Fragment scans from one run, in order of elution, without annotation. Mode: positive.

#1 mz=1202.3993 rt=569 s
-----
184.072 100,
808.582 19,
786.596 12,
832.582 11,
809.589 9,
185.076 8,
749.512 7,
810.592 7,
625.516 5,
649.518 5,
811.602 5,
834.588 5,
147.047 4,
782.567 4
-----

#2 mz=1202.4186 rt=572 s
-----
184.071 100,
808.576 16,
185.074 14,
786.598 11,
809.582 9,
832.596 8,
146.982 8,
810.591 7,
749.509 7,
834.589 6,
625.509 6,
833.587 4,
773.500 4,
811.608 4
-----

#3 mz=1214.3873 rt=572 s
-----
184.072 100,
808.579 20,
832.588 17,
810.610 8,
833.583 8,
786.603 8,
627.527 7,
185.083 7,
774.514 6,
146.980 6,
649.511 6,
775.519 6,
185.071 6,
834.592 6
-----

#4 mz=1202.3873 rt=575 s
-----
184.072 100,
808.582 24,
832.577 15,
786.607 11,
810.600 11,
146.981 11,
809.590 9,
749.515 9,
185.076 9,
811.599 8,
625.511 5,
787.592 5,
773.506 5,
833.590 5
-----

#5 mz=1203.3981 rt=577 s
-----
184.073 100,
808.580 17,
146.980 11,
809.588 11,
832.576 10,
810.608 9,
749.503 7,
786.591 7,
833.589 7,
787.604 6,
626.519 6,
185.073 6,
184.044 6,
773.510 6
-----

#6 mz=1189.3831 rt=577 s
-----
184.072 100,
808.583 18,
749.513 12,
146.979 12,
786.605 11,
809.583 9,
185.074 9,
783.559 8,
782.569 7,
810.607 6,
787.612 6,
750.499 5,
625.513 5,
147.047 5
-----

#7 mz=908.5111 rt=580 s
-----
305.977 100,
283.015 44,
306.986 29,
184.072 23,
908.504 15,
303.985 12,
307.973 5,
284.003 5
-----

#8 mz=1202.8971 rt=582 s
-----
184.073 100,
808.593 27,
810.598 18,
832.594 17,
786.605 12,
782.561 10,
809.589 10,
811.620 9,
749.518 8,
185.076 8,
146.980 6,
625.526 6,
773.513 5,
834.614 5
-----

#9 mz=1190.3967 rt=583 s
-----
184.072 100,
808.580 15,
146.979 14,
786.597 9,
810.598 9,
782.566 8,
809.586 8,
811.593 7,
185.083 5,
749.509 5,
783.568 5,
625.514 5,
832.576 4,
773.506 4
-----

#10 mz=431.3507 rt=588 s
-----
167.069 100,
151.074 36,
165.088 25,
203.105 24,
193.087 23,
165.056 22,
137.059 19,
189.093 19,
431.355 17,
179.068 17,
207.101 16,
175.071 15,
221.119 15,
168.069 12
-----

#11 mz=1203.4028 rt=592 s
-----
184.072 100,
808.577 38,
146.981 19,
749.516 17,
786.599 17,
809.593 15,
810.594 14,
832.581 11,
811.605 11,
649.505 11,
833.547 10,
750.517 10,
198.086 9,
833.600 8
-----

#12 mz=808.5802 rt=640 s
-----
184.071 100,
146.980 28,
625.517 15,
808.583 13,
749.508 10,
86.094 7,
603.535 5,
604.524 4,
750.519 4,
185.075 4,
626.521 4,
124.997 4,
627.525 3
-----

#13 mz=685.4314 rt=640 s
-----
685.436 100,
685.328 4
-----

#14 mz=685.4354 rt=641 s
-----
685.435 100
-----

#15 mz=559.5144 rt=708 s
-----
559.519 100,
359.217 5
-----

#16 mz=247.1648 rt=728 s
-----
124.085 100,
148.086 33,
107.059 17,
125.091 12,
165.112 11,
149.089 7,
230.133 3,
83.059 3,
189.109 3,
149.068 3,
147.079 2,
166.117 2
-----

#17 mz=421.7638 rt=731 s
-----
184.072 100,
163.015 70,
189.004 45,
124.998 36,
335.166 28,
174.990 25,
185.011 24,
170.995 19,
191.001 16,
142.999 16,
333.152 15,
225.042 15,
157.015 14,
181.024 14
-----

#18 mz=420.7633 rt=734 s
-----
335.164 100,
184.070 93,
163.012 77,
333.146 49,
339.217 44,
124.994 36,
189.003 26,
256.001 25,
181.024 24,
336.169 23,
174.987 22,
331.134 21,
334.159 20,
86.094 19
-----

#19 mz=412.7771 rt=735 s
-----
337.204 100,
319.193 45,
338.208 27,
163.015 24,
339.218 13,
124.998 13,
184.072 13,
341.234 11,
359.247 10,
216.978 8,
355.214 6,
321.206 5,
320.192 5,
86.096 5
-----

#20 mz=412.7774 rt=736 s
-----
337.203 100,
319.193 39,
338.208 21,
163.013 18,
341.233 16,
184.073 14,
124.996 12,
359.247 12,
216.977 11,
339.212 9,
320.197 9,
355.212 8,
323.222 7,
86.096 5
-----

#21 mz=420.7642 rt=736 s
-----
335.166 100,
163.014 69,
124.998 44,
339.219 42,
184.072 38,
333.148 31,
336.171 24,
189.003 22,
256.008 19,
181.025 18,
334.157 13,
321.207 12,
331.138 11,
353.175 10
-----

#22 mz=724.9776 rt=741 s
-----
701.963 100,
703.964 46,
711.957 24,
683.951 23,
681.953 16,
702.963 14,
582.015 13,
602.021 9,
713.965 9,
685.956 7,
684.956 7,
637.941 6,
704.956 5,
724.971 4
-----

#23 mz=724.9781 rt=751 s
-----
701.960 100,
703.962 34,
683.951 28,
711.952 21,
702.958 19,
681.956 15,
582.020 15,
713.956 9,
602.019 8,
622.039 8,
704.969 7,
685.952 7,
637.940 6,
663.951 6
-----

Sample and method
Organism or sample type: Homo sapiens
MS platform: maXis
This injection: material: plasma
Title: S aureus infection biomarkers
MassIVE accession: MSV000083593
